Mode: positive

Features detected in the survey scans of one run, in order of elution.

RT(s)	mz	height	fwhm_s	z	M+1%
345	331.065	7.1e0	7	-	-
346	659.245	3.0e0	4	-	-
346	115.964	2.0e1	9	-	-
346	171.996	1.6e1	5	-	-
346	112.960	1.3e1	11	-	-
346	745.198	5.1e0	5	-	-
346	129.965	5.1e0	3	-	-
347	241.885	1.1e1	7	-	-
347	154.994	2.0e1	4	-	-
347	182.986	1.5e1	4	-	-
348	112.016	3.0e1	29	-	-
348	100.509	1.5e1	14	-	-
348	140.994	6.1e0	4	-	-
349	143.955	1.1e1	7	-	-
349	110.523	4.9e0	3	-	-
349	156.974	1.4e1	3	-	-
349	719.233	1.2e1	4	-	-
350	112.512	6.1e0	5	-	-
350	112.018	2.7e1	11	-	-
350	131.967	5.1e0	5	-	-
351	154.997	2.1e1	4	-	-
352	101.502	2.4e0	4	-	-
354	139.038	2.2e1	3	-	-
355	126.955	6.1e0	4	-	-
356	145.933	1.5e1	3	-	-
356	111.517	8.1e0	6	-	-
356	117.942	9.2e0	5	-	-
357	110.019	2.4e1	6	-	-
357	1467.666	4.1e0	4	-	-
358	102.091	7.4e0	6	-	-
359	100.012	6.1e0	13	-	-
360	111.983	1.7e1	6	-	-
360	143.960	1.3e1	3	-	-
360	211.143	9.1e0	5	-	-
361	154.994	1.8e1	4	-	-
361	185.981	4.1e0	4	-	-
362	171.997	1.3e1	3	-	-
362	112.014	2.6e1	4	-	-
362	145.941	1.3e1	5	-	-
362	156.963	8.8e0	5	-	-
363	115.967	1.8e1	25	-	-
363	112.959	1.0e1	4	-	-
363	659.193	2.7e1	5	-	-
363	110.018	2.0e1	6	-	-
364	100.513	1.1e1	7	-	-
364	125.979	4.1e0	8	-	-
364	139.990	1.6e1	8	-	-
366	689.206	3.3e1	3	-	-
366	690.232	1.3e1	5	-	-
367	159.968	1.4e1	4	-	-
367	629.126	1.4e1	3	-	-
367	130.009	1.1e1	6	-	-
367	102.094	1.1e1	6	-	-
368	111.985	2.0e1	7	-	-
369	100.513	1.1e1	7	-	-
369	137.983	4.7e0	3	-	-
370	158.004	2.4e1	5	-	-
371	113.017	6.1e0	8	-	-
371	493.143	6.1e0	4	-	-
372	102.028	5.1e0	10	-	-
373	113.020	4.1e0	2	-	-
373	114.968	1.1e1	4	-	-
373	126.960	6.1e0	3	-	-
374	110.020	2.2e1	8	-	-
375	111.516	1.2e1	6	-	-
375	155.016	8.1e0	4	-	-
375	303.881	6.9e0	7	-	-
375	599.195	4.1e0	6	-	-
376	112.016	3.1e1	20	-	-
376	182.991	1.5e1	3	-	-
377	431.133	1.5e1	4	-	-
377	142.963	1.3e1	6	-	-
379	112.960	1.9e1	4	-	-
379	430.143	3.0e1	3	-	-
379	169.976	1.6e1	5	-	-
379	130.006	1.1e1	7	-	-
380	143.952	9.1e0	6	-	-
380	139.983	1.5e1	4	-	-
380	241.895	1.5e1	3	-	-
381	158.004	1.9e1	4	-	-
382	102.091	1.0e1	3	-	-
382	1461.472	6.1e0	4	-	-
382	112.521	6.1e0	6	-	-
383	778.237	2.6e1	3	-	-
383	832.156	1.6e1	3	-	-
383	139.993	1.4e1	4	-	-
383	177.060	1.8e1	4	-	-
383	171.989	1.5e1	7	-	-
383	184.980	9.1e0	9	-	-
383	140.960	8.1e0	3	-	-
384	548.300	5.1e0	4	-	-
384	241.887	1.3e1	7	-	-
385	778.230	2.5e1	3	-	-
386	201.009	8.1e0	5	-	-
386	111.522	7.8e0	8	-	-
387	195.138	1.1e1	5	-	-
387	145.929	1.2e1	4	-	-
387	102.013	7.1e0	6	-	-
388	142.969	8.1e0	4	-	-
388	129.956	5.1e0	4	-	-
388	167.983	4.1e0	5	-	-
389	111.987	2.1e1	3	-	-
389	306.886	3.0e0	5	-	-
390	172.997	3.0e0	4	-	-
390	127.970	5.1e0	3	-	-
391	102.089	6.2e0	10	-	-
391	597.300	4.1e0	6	-	-
391	156.968	1.5e1	4	-	-
391	315.171	7.1e0	4	-	-
391	331.077	3.0e0	5	-	-
392	182.985	1.5e1	6	-	-
392	114.079	2.0e0	3	-	-
393	145.931	1.7e1	6	-	-
393	245.862	5.1e0	4	-	-
393	176.963	5.1e0	4	-	-
393	114.020	4.1e0	4	-	-
393	157.036	3.0e0	4	-	-
394	112.015	2.9e1	15	-	-
394	137.969	5.1e0	4	-	-
394	182.978	2.1e1	3	-	-
394	110.521	4.1e0	5	-	-
395	115.964	1.7e1	12	-	-
395	113.017	8.1e0	8	-	-
395	720.495	2.0e0	3	-	-
396	102.505	3.0e0	6	-	-
396	111.524	1.0e1	6	-	-
396	260.900	3.0e0	5	-	-
397	171.993	1.7e1	5	-	-
397	182.984	1.6e1	3	-	-
397	111.982	2.2e1	4	-	-
397	159.967	1.6e1	5	-	-
398	154.993	3.0e1	5	-	-
398	169.979	1.7e1	8	-	-
398	176.974	7.1e0	8	-	-
398	126.963	5.2e0	4	-	-
399	124.964	3.0e0	6	-	-
399	147.972	5.1e0	4	-	-
400	112.520	7.1e0	4	-	-
400	212.174	3.0e0	3	-	-
400	112.018	3.1e1	11	-	-
400	110.020	2.4e1	9	-	-
400	100.011	8.1e0	4	-	-
401	165.982	7.5e0	6	-	-
401	140.963	5.5e0	5	-	-
401	139.989	1.7e1	7	-	-
401	111.520	9.1e0	5	-	-
401	137.961	5.3e0	4	-	-
401	1049.730	3.0e0	3	-	-
402	101.505	3.0e0	4	-	-
403	102.094	7.1e0	3	-	-
403	110.520	6.1e0	5	-	-
403	803.230	4.1e0	4	-	-
404	101.505	3.0e0	4	-	-
404	156.963	1.5e1	4	-	-
404	124.953	4.1e0	3	-	-
405	127.964	5.1e0	3	-	-
405	102.018	6.4e0	3	-	-
406	110.017	2.3e1	7	-	-
407	131.974	7.1e0	6	-	-
407	100.510	1.8e1	25	-	-
408	157.996	1.3e1	4	-	-
408	117.931	1.0e1	4	-	-
408	493.747	2.0e0	4	-	-
409	169.980	1.9e1	6	-	-
409	102.091	1.1e1	7	-	-
409	116.980	4.1e0	3	-	-
410	171.994	1.7e1	6	-	-
410	158.003	1.8e1	8	-	-
410	262.870	5.1e0	4	-	-
411	111.518	1.4e1	7	-	-
411	303.886	1.0e1	4	-	-
411	127.965	5.1e0	6	-	-
412	142.957	5.1e0	4	-	-
412	136.458	3.0e0	3	-	-
413	159.961	1.8e1	12	-	-
413	102.026	8.1e0	4	-	-
414	111.983	3.1e1	17	-	-
414	114.970	1.2e1	11	-	-
414	812.298	4.1e0	4	-	-
414	125.974	4.1e0	4	-	-
415	145.929	1.4e1	5	-	-
415	117.934	8.1e0	5	-	-
415	241.889	1.4e1	5	-	-
416	139.993	2.0e1	8	-	-
416	130.007	8.1e0	4	-	-
416	144.983	6.1e0	3	-	-
416	109.022	5.1e0	7	-	-
416	100.960	2.0e0	5	-	-
417	102.506	2.0e0	5	-	-
417	147.968	6.1e0	8	-	-
417	187.966	4.8e0	5	-	-
418	599.298	2.0e1	4	-	-
418	169.979	1.7e1	4	-	-
418	142.971	6.1e0	7	-	-
418	1576.124	2.0e0	6	-	-
418	100.511	2.0e1	4	-	-
420	112.965	1.9e1	5	-	-
420	171.998	1.6e1	10	-	-
420	156.974	1.2e1	4	-	-
420	117.935	9.1e0	4	-	-
